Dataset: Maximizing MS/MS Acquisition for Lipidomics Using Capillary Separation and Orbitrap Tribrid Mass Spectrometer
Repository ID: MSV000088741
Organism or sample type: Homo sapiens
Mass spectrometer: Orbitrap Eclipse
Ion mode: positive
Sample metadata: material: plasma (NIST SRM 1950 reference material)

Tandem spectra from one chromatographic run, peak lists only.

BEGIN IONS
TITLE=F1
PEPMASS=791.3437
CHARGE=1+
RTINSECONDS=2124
184.0730 100
315.3089 24
314.3053 15
86.0963 5
308.3697 4
94.8686 3
319.9738 3
152.0787 3
END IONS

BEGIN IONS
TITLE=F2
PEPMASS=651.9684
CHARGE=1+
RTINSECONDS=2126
264.2686 100
265.2718 71
551.9688 18
425.8258 17
383.7799 15
282.2790 14
509.9240 14
524.9061 12
467.8726 11
633.6342 9
252.2693 9
259.3186 8
355.7818 7
283.2835 6
482.8617 6
440.8113 6
383.1141 5
359.7812 5
193.7915 5
182.2176 5
END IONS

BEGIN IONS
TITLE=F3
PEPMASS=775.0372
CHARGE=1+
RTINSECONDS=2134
315.3077 100
314.3046 60
184.0725 25
509.9172 13
425.8234 10
383.7780 10
541.9116 7
467.8762 5
482.8604 5
577.9338 5
357.0000 4
74.9892 4
END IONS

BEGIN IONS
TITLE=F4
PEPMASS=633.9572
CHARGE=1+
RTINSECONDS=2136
264.2683 100
265.2717 82
383.7783 29
425.8251 20
282.2793 14
384.7763 13
509.9198 13
467.8731 12
355.7835 12
283.2829 9
551.9652 8
399.7681 8
440.8159 7
398.7699 7
253.2730 6
426.8235 5
END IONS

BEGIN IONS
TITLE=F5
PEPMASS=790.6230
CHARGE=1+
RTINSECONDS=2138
184.0731 100
185.0762 22
186.0778 13
731.5043 4
86.0964 3
184.1008 3
146.9808 2
END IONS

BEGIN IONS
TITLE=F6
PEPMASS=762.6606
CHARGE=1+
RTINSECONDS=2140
184.0730 100
185.0764 22
186.0775 11
86.0960 3
124.9997 2
END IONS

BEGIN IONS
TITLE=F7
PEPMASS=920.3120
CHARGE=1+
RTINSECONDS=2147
239.0943 100
225.0421 86
221.0838 84
299.0609 68
295.1025 50
149.0442 43
369.1220 30
167.0548 26
281.0508 17
227.0205 15
313.1118 9
355.0702 9
221.0615 7
207.0323 6
234.1218 5
650.6027 5
77.9651 4
END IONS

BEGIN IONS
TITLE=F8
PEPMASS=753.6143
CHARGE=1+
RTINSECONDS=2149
184.0731 100
185.0765 22
186.0776 10
570.5492 4
86.0963 4
END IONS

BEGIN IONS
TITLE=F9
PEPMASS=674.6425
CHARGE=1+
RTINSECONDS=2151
184.0726 100
383.7771 34
551.9642 33
467.8749 30
509.9233 26
425.8197 21
153.0781 17
155.8337 16
125.8415 16
END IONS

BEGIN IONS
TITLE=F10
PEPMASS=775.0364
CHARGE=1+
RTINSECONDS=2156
315.3082 100
314.3049 62
509.9196 25
184.0730 19
383.7780 15
467.8732 15
513.8406 12
425.8234 10
541.9059 9
604.9833 9
440.8142 8
577.9376 7
399.7693 6
355.7842 6
398.7676 5
714.9685 5
595.0632 5
114.0537 5
224.2572 5
END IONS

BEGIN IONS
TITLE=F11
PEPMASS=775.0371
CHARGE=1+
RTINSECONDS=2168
315.3089 100
314.3060 50
184.0732 14
509.9207 14
383.7805 10
467.8718 9
425.8251 8
541.9119 7
513.8430 7
714.9835 6
355.7872 5
482.8631 5
END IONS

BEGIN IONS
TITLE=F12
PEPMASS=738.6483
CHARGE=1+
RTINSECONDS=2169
184.0730 100
185.0765 12
365.2050 3
369.8295 3
83.8962 3
222.0347 3
86.0961 2
204.9121 2
END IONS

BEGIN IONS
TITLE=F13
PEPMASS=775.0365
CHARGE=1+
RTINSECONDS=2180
315.3079 100
314.3050 60
509.9188 17
184.0728 17
513.8431 14
383.7787 13
425.8250 12
541.9056 8
467.8742 8
525.9124 7
482.8633 7
398.7657 6
604.9912 6
440.8107 6
471.0715 5
166.1671 5
END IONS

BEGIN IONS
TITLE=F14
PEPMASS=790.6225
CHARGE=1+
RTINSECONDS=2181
184.0730 100
185.0764 19
186.0776 11
86.0962 5
124.9997 3
END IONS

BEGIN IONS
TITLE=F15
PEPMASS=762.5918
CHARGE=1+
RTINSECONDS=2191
184.0730 100
185.0763 23
186.0775 10
86.0961 4
762.5984 3
END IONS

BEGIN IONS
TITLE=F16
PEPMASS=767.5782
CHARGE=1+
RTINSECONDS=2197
184.0728 100
150.2604 17
181.5840 12
185.0759 10
226.4175 4
72.1575 4
END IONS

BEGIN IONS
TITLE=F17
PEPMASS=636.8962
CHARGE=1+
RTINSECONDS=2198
268.3001 100
368.3889 29
618.6548 26
286.3107 18
386.7742 11
356.7806 11
384.7747 9
400.7708 8
428.7639 8
428.8224 8
264.2689 7
554.9641 7
358.7756 7
442.8164 7
470.8685 6
339.2892 6
401.7631 5
485.8534 5
512.9180 5
426.8145 5
412.7655 5
399.7676 4
512.6171 4
402.7725 4
71.0859 3
END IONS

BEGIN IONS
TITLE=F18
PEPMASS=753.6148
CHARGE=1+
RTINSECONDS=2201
184.0730 100
185.0761 23
186.0775 12
86.0960 4
570.5492 2
125.0000 2
END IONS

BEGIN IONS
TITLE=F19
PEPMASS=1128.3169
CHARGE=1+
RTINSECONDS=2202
355.0687 100
359.0274 89
299.0606 88
239.0940 63
225.0418 60
221.0835 56
356.0696 54
429.0880 36
149.0438 35
285.0084 33
360.0274 32
167.0547 31
300.0607 27
281.0504 24
430.0884 23
222.0843 17
415.0345 17
341.0173 16
342.0164 14
400.9828 14
286.0085 13
416.0360 13
344.9741 12
226.0424 11
282.0497 11
240.0964 11
227.0220 9
345.9760 8
END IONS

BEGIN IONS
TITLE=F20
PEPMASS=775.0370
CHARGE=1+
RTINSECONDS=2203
315.3086 100
314.3057 45
509.9210 17
184.0728 14
383.7795 12
425.8271 12
541.9119 9
315.3476 8
577.9331 8
513.8376 7
467.8707 7
355.7814 6
225.0428 6
440.8123 6
379.6720 5
466.8691 5
335.0855 5
202.7924 5
END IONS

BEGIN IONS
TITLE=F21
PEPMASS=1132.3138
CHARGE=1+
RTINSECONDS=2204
225.0418 100
357.0690 92
239.0935 91
299.0603 87
221.0834 73
359.0275 66
356.0693 64
301.0579 62
285.0092 57
355.0703 56
361.0279 55
300.0624 53
149.0444 49
167.0542 45
281.0512 39
226.0450 38
598.8860 37
286.0098 35
354.1759 34
344.8296 31
240.0957 31
378.1507 31
251.9710 26
133.9407 21
103.9362 16
END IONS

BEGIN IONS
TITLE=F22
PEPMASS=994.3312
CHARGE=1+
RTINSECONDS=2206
239.0946 100
221.0841 96
225.0425 93
299.0612 63
149.0446 44
295.1027 40
167.0552 31
369.1212 25
281.0508 20
227.0217 15
355.0693 12
313.1136 8
359.0277 5
285.0095 4
207.0327 4
91.0576 3
221.1096 2
239.0665 2
223.0637 2
END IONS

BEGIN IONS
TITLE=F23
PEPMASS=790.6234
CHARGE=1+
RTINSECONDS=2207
184.0731 100
185.0764 24
186.0771 10
86.0963 4
187.0801 2
705.4379 2
338.2806 2
181.0007 2
383.7489 2
92.0891 2
END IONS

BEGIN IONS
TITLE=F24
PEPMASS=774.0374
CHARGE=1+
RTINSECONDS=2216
314.3052 100
508.9201 12
466.8732 8
382.7801 8
540.9108 6
424.8280 6
512.8420 6
184.0727 6
354.7849 4
439.8141 4
576.9304 3
603.9990 3
221.0842 3
550.9665 2
295.1047 2
299.0607 2
713.9791 2
589.9429 2
397.7663 2
239.0932 2
481.8575 2
END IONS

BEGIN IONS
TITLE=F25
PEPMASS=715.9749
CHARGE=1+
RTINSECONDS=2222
384.7741 100
426.8219 68
510.9151 63
468.8676 61
356.7790 51
399.7623 39
441.8083 36
514.8362 32
578.9283 31
483.8547 27
400.7703 26
605.9881 24
542.9061 15
591.9412 12
472.7905 10
371.7668 10
564.8770 9
383.7761 9
515.8497 7
430.7426 7
536.8785 7
592.1085 6
426.7730 6
364.7121 5
253.9067 5
109.8673 5
END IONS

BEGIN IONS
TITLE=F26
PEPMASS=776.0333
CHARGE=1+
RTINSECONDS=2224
510.9157 100
384.7745 74
426.8210 58
468.8685 55
542.9059 47
514.8379 46
578.9279 37
483.8559 35
605.9906 34
356.7799 33
441.8086 28
400.7697 27
715.9738 22
399.7641 21
591.9363 20
526.9084 17
552.9625 17
383.7784 13
515.8443 12
495.8460 11
610.9143 11
564.8758 11
484.8663 10
442.8159 10
525.9016 9
536.8864 8
371.7672 8
472.7942 8
END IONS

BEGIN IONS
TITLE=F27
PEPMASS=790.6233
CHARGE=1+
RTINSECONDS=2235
184.0730 100
185.0765 20
493.4270 16
186.0776 9
491.4123 9
519.4409 5
601.5206 5
95.0854 4
575.5054 4
86.0962 4
81.0698 4
547.4727 3
308.1430 3
573.4868 3
109.1003 3
185.0163 3
71.0853 2
211.7692 2
331.2122 2
END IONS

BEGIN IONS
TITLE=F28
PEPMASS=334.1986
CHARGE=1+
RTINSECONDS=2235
334.1979 100
181.5669 21
181.5874 17
54.2287 6
185.5228 3
113.6283 3
54.2262 3
END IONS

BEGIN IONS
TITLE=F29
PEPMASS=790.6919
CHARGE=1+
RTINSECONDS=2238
184.0732 100
185.0765 20
493.4273 14
491.4109 10
186.0780 7
519.4449 7
573.4907 4
545.4584 3
95.0851 3
109.1012 3
81.0701 3
86.0961 3
121.1013 3
601.5220 3
517.4233 3
501.4115 3
547.4717 2
313.8026 2
83.0855 2
97.1009 2
END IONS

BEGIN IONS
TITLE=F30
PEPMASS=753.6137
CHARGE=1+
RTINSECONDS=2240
184.0732 100
185.0765 26
186.0777 11
86.0961 4
570.5494 3
END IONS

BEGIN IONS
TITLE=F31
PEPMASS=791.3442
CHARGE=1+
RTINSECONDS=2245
184.0727 100
315.3083 26
314.3048 10
86.0960 9
418.9991 5
184.9682 5
240.1593 5
END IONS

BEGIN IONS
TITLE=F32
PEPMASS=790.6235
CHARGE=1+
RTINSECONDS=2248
184.0731 100
185.0764 21
186.0776 12
517.4267 12
493.4275 10
575.5059 9
545.4567 6
495.4469 6
95.0854 6
86.0961 5
573.4882 5
81.0697 4
607.5006 4
519.4413 3
123.1171 3
226.9255 3
520.3098 3
426.2088 3
242.0367 3
748.4926 3
776.4752 3
547.4664 3
124.9999 3
261.2227 3
717.5771 2
137.9898 2
790.6219 2
246.1145 2
END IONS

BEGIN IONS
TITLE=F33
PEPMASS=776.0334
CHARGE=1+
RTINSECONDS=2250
510.9162 100
384.7750 72
426.8227 69
468.8696 62
514.8390 49
542.9062 47
578.9312 42
356.7801 36
605.9908 34
441.8103 32
483.8562 32
715.9761 31
400.7696 24
399.7633 23
526.9129 20
564.8770 17
552.9626 16
495.8448 16
515.8475 15
484.8641 15
525.9057 13
591.9396 12
442.8198 11
472.7924 9
383.7792 8
537.8915 8
610.9210 7
563.9384 7
END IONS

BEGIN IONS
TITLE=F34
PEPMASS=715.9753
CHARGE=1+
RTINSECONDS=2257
384.7744 100
426.8213 75
510.9156 63
468.8673 61
356.7797 55
578.9282 30
441.8098 28
514.8384 27
399.7623 25
483.8551 24
542.9057 23
400.7696 20
605.9897 19
495.8434 11
591.9421 9
371.7665 9
472.7942 9
515.8429 9
383.7813 7
563.9455 7
398.7767 6
338.7701 6
442.8167 6
372.7764 6
564.8820 6
551.8777 5
537.8889 5
369.7155 5
END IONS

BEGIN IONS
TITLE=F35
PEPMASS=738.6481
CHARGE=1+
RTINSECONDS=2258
184.0724 100
185.0756 13
124.9996 4
734.2828 4
86.0961 4
303.2621 3
630.1773 3
END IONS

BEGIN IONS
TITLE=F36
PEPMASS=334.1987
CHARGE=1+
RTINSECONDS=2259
334.1985 100
181.5686 21
181.5886 11
54.2273 6
161.5821 3
167.6815 3
92.1277 2
145.4137 2
54.3262 2
71.5847 2
50.4039 2
51.7078 2
END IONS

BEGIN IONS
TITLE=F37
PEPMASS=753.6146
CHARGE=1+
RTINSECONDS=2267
184.0730 100
185.0764 25
186.0775 9
570.5499 5
86.0960 4
END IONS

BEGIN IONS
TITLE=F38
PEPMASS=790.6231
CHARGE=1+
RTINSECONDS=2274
184.0732 100
185.0765 19
186.0777 10
519.4449 4
86.0963 4
585.5126 3
540.2134 3
448.3415 3
731.4908 3
790.6295 3
146.9812 2
75.9916 2
92.0303 2
END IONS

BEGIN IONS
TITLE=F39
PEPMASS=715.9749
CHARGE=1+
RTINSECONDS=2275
384.7743 100
510.9147 75
426.8213 72
356.7787 53
468.8678 51
441.8089 32
399.7626 31
514.8372 29
578.9282 29
400.7692 28
542.9028 24
483.8544 23
605.9831 17
495.8452 13
372.7714 12
383.7774 11
355.7825 10
472.7882 10
371.7656 9
591.9319 8
564.8788 8
563.9435 8
715.9743 7
430.7427 7
442.8149 7
592.4011 6
536.8795 6
138.9060 6
END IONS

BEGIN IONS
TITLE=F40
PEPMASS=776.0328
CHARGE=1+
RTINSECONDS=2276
510.9165 100
384.7755 71
468.8698 64
426.8227 59
514.8394 55
542.9072 45
578.9304 45
356.7802 34
605.9911 32
715.9766 31
483.8570 31
400.7709 27
441.8098 27
399.7635 22
591.9391 17
526.9122 15
515.8475 15
552.9641 15
495.8479 14
537.8932 12
442.8154 11
525.9058 11
563.9473 10
564.8770 9
472.7902 9
484.8643 9
372.7778 7
510.8291 6
END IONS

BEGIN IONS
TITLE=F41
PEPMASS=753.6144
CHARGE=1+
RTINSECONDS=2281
184.0732 100
185.0764 22
186.0776 10
570.5507 4
86.0963 3
124.9996 2
END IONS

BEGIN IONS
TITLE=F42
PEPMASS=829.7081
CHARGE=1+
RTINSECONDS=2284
299.1275 100
550.4007 25
184.0727 23
563.4089 22
829.7091 21
285.1123 10
151.0753 10
297.1120 5
646.4879 5
565.4272 4
551.4186 4
97.1011 3
611.2812 3
415.3516 3
356.0322 3
205.0855 3
177.0904 3
191.1081 3
522.7215 3
348.8216 3
86.0961 2
END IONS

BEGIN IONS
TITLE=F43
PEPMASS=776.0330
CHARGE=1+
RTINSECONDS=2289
510.9157 100
542.9059 70
384.7747 69
468.8683 66
514.8384 65
426.8216 56
578.9281 50
356.7797 41
483.8563 38
715.9740 34
605.9903 33
441.8098 32
400.7691 25
399.7645 23
526.9114 23
515.8472 17
591.9395 15
564.8815 14
552.9648 14
495.8442 14
442.8157 13
484.8666 12
184.0737 9
509.9176 7
472.7895 7
383.7785 7
315.3067 7
541.9023 7
END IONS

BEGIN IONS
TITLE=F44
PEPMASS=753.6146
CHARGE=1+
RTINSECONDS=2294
184.0731 100
185.0764 27
186.0777 11
86.0960 4
124.9994 3
570.5477 3
END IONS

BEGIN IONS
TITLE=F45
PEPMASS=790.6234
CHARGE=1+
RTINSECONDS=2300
184.0731 100
185.0764 18
186.0779 11
86.0963 6
102.8826 3
368.3614 3
91.8701 3
125.0000 2
78.9182 2
END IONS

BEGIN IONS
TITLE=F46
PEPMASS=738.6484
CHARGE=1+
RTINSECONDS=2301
184.0729 100
185.0759 11
168.0062 4
82.8710 4
503.2010 4
END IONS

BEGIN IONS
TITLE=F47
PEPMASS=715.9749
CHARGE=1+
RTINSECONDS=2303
384.7750 100
426.8223 59
468.8680 56
510.9153 55
356.7801 51
399.7621 40
578.9281 37
514.8385 29
483.8555 28
441.8098 26
542.9061 21
400.7693 17
605.9891 15
564.8797 13
591.9379 11
563.9434 9
515.8482 8
495.8434 8
472.7939 7
188.9388 7
371.7665 7
183.9360 6
584.0104 6
479.8536 6
118.9690 6
303.1586 5
END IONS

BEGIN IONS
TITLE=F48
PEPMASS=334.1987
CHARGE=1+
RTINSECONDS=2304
334.1983 100
243.8772 3
197.9023 3
209.2061 3
61.0470 3
104.9528 3
END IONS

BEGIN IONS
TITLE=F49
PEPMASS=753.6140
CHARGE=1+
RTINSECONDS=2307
184.0730 100
185.0763 25
186.0776 9
570.5486 6
86.0963 3
101.9950 2
END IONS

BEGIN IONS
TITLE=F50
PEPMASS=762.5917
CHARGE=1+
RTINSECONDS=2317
184.0732 100
185.0765 26
186.0776 10
86.0960 4
124.9994 3
762.5973 2
END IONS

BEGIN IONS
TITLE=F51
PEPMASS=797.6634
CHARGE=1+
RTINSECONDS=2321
184.0726 100
797.6602 46
185.0762 13
515.4052 6
543.4401 5
521.4551 5
493.4223 4
371.9054 4
597.4823 3
END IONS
